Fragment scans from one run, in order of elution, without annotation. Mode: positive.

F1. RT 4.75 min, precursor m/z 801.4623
70.071,5
148.112,10
166.142,8
180.104,15
209.129,24
291.175,6
303.170,81
304.171,20
374.207,14
376.210,6
387.217,25
388.212,6
499.288,34
500.289,9
511.294,100
512.300,26
513.297,7
550.684,5
664.299,7
676.370,11

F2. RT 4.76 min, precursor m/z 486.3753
95.061,37
112.088,56
124.077,5
147.080,5
166.089,4
180.102,5
194.128,4
227.112,4
285.128,6
289.068,4
345.137,10
356.270,5
359.159,51
360.162,19
360.876,4
361.202,4
450.343,37
451.350,6
452.354,4
468.360,80
469.360,45
486.369,100

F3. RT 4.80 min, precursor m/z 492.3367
317.232,9
335.237,10
353.249,9
393.210,22
394.213,9
411.221,54
412.227,16
417.237,10
429.233,49
430.234,16
431.282,7
435.247,8
446.255,8
447.241,100
448.244,19
465.250,80
466.261,12
467.255,8
483.263,68
484.266,15
485.269,10
489.309,8

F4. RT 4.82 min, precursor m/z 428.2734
107.086,6
133.101,4
147.116,4
159.117,4
161.133,7
199.149,3
211.150,3
213.161,5
245.152,5
247.172,15
259.167,4
261.185,4
337.254,13
355.263,100
356.266,21
357.273,4
373.274,41
374.276,12
375.279,4
393.211,4
411.221,17
412.220,7

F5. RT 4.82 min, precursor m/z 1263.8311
855.530,100
856.533,53
857.535,16
861.551,3

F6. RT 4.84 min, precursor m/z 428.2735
95.085,5
119.085,8
147.115,7
161.131,5
211.148,5
245.152,6
247.170,13
259.169,5
261.187,8
319.241,5
337.252,13
353.247,17
354.250,16
355.265,100
356.269,36
371.259,14
372.259,13
373.274,56
374.279,14
393.212,7
411.224,19
412.227,5

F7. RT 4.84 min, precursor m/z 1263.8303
855.527,100
856.532,54
857.540,16
858.537,5
861.536,6

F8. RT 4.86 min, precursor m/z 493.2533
393.210,16
411.221,43
412.227,30
417.241,10
429.230,97
430.234,19
431.267,10
434.229,7
440.322,19
445.226,22
447.240,100
448.250,25
451.241,16
453.265,9
463.236,26
465.249,98
466.256,21
481.243,21
482.248,9
483.265,85
484.267,15
491.333,21

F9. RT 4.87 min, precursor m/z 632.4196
335.240,16
353.247,53
354.251,15
355.263,56
356.268,14
371.259,31
372.260,9
373.273,20
389.268,26
408.243,13
417.248,36
417.749,17
418.250,8
426.251,100
426.756,55
427.255,19
429.264,28
445.228,7
481.247,14
629.386,12
629.888,7
630.393,7

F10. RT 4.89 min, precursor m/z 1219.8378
353.249,20
354.252,5
371.259,9
389.270,52
390.273,13
407.280,10
795.542,11
796.545,5
813.552,100
814.555,57
815.559,16

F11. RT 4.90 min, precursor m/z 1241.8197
424.306,4
429.262,30
430.266,7
447.273,4
629.389,7
629.890,5
832.525,7
833.026,7
833.528,5
835.533,100
836.537,51
837.539,14

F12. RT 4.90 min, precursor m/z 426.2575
243.139,4
245.154,8
253.159,5
271.169,10
317.228,10
335.237,35
336.242,8
353.248,100
354.251,26
371.259,38
372.262,11
389.269,10
390.232,5
390.269,4
399.236,13
399.739,7
408.241,14
408.747,7
409.206,8
417.249,13
417.750,6
426.254,9

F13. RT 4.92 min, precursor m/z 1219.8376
353.248,10
371.258,6
389.269,32
390.273,8
407.280,100
408.283,28
409.287,4
795.540,4
813.551,66
814.555,34
815.558,10

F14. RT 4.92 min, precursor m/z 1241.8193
429.262,44
430.266,11
629.389,13
629.891,10
630.392,4
832.525,3
835.533,100
836.537,50
837.538,14

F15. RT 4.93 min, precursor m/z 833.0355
407.280,10
424.307,6
429.262,100
430.266,21
447.272,8
629.389,21
629.890,15
630.392,8

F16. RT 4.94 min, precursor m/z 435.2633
123.055,49
141.066,63
159.119,16
211.149,15
309.123,17
335.239,37
336.240,24
353.249,100
354.255,31
355.261,14
371.259,50
399.236,14
408.245,13
408.744,16
409.206,20
417.246,43
419.291,18
425.176,15
426.257,24
427.213,27
432.269,29
433.277,13

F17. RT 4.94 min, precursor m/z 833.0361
407.281,10
424.307,7
429.261,100
430.265,20
447.271,8
629.388,19
629.890,13
630.391,7

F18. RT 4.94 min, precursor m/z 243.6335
93.070,49
95.085,54
105.071,54
107.086,26
133.101,25
139.007,25
143.085,36
145.101,47
157.017,48
159.117,32
164.084,45
169.070,36
171.116,29
173.091,40
177.091,25
181.054,26
185.134,42
196.099,46
205.106,61
214.112,96
223.116,100
232.122,52

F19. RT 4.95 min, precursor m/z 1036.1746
429.260,8
575.358,9
576.372,5
593.369,5
594.376,6
611.378,25
612.389,9
627.369,6
629.391,100
629.888,40
630.392,30
630.895,9
631.331,4
631.381,7
632.332,4
634.777,4
832.517,7
833.028,6
851.510,6
947.556,4

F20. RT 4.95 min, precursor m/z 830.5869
353.249,5
389.270,5
407.280,10
429.261,100
430.266,13
447.270,4
629.390,7
629.888,6

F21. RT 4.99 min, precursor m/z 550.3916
89.061,6
113.070,7
133.087,9
159.076,57
175.150,9
189.164,8
201.163,14
213.164,6
241.119,17
321.190,6
321.257,20
339.268,47
340.271,10
431.247,7
471.362,13
472.357,6
481.256,6
497.338,100
498.342,42
499.345,7
511.206,8
515.353,7

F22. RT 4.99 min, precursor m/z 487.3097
159.115,6
293.115,6
312.067,5
326.790,6
336.233,6
356.081,7
364.244,6
463.236,5
481.251,6
485.287,7
487.303,100

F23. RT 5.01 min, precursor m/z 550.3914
102.068,12
113.072,17
115.087,13
133.087,11
149.133,9
159.077,84
160.079,12
175.150,23
177.115,9
177.128,12
201.165,27
215.182,14
227.180,10
241.120,13
321.261,33
335.194,13
339.269,40
340.274,11
387.226,16
471.362,16
497.336,100
498.339,46

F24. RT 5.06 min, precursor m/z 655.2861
165.091,6
301.153,7
308.112,4
327.138,5
336.175,4
414.172,5
476.343,5
629.302,5
655.277,100

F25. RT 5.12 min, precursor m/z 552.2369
149.133,5
163.150,7
175.108,9
175.148,9
201.163,6
215.175,5
331.053,5
349.071,6
395.226,59
396.229,14
413.237,93
414.239,21
415.243,5
431.247,41
432.253,14
449.260,7
493.192,100
494.197,27
511.204,68
512.208,22
529.215,19
530.216,8

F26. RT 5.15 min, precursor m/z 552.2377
107.086,7
112.074,6
136.921,9
163.151,9
175.106,13
177.125,8
221.137,7
269.104,7
395.226,56
396.228,12
413.239,100
414.239,33
431.248,26
432.252,9
449.251,7
493.193,87
494.197,27
495.193,8
511.203,87
512.211,19
529.212,22
530.212,11

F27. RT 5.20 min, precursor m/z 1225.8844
355.264,8
373.274,33
374.277,8
391.285,5
799.572,11
800.576,6
817.583,100
818.586,54
819.588,14

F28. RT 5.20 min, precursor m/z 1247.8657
373.274,3
431.277,20
432.280,4
632.411,4
632.914,4
817.582,7
818.587,8
839.564,100
840.567,51
841.571,15
855.527,4

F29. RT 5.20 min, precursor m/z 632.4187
337.254,4
355.264,100
356.267,26
357.269,4
373.274,42
374.278,12
410.258,6
419.261,4
419.766,3
428.268,7
428.770,5
431.279,5
437.272,7
447.242,7
465.254,12
623.409,5
623.907,3

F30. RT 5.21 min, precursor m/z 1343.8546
839.565,100
840.567,54
841.569,14

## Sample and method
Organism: Homo sapiens
Instrument: maXis
Preparation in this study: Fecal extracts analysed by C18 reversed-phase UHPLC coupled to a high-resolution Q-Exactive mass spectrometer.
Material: feces
Clinical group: Crohn's disease
Project: IBD Severity Part 2 Human Samples
MassIVE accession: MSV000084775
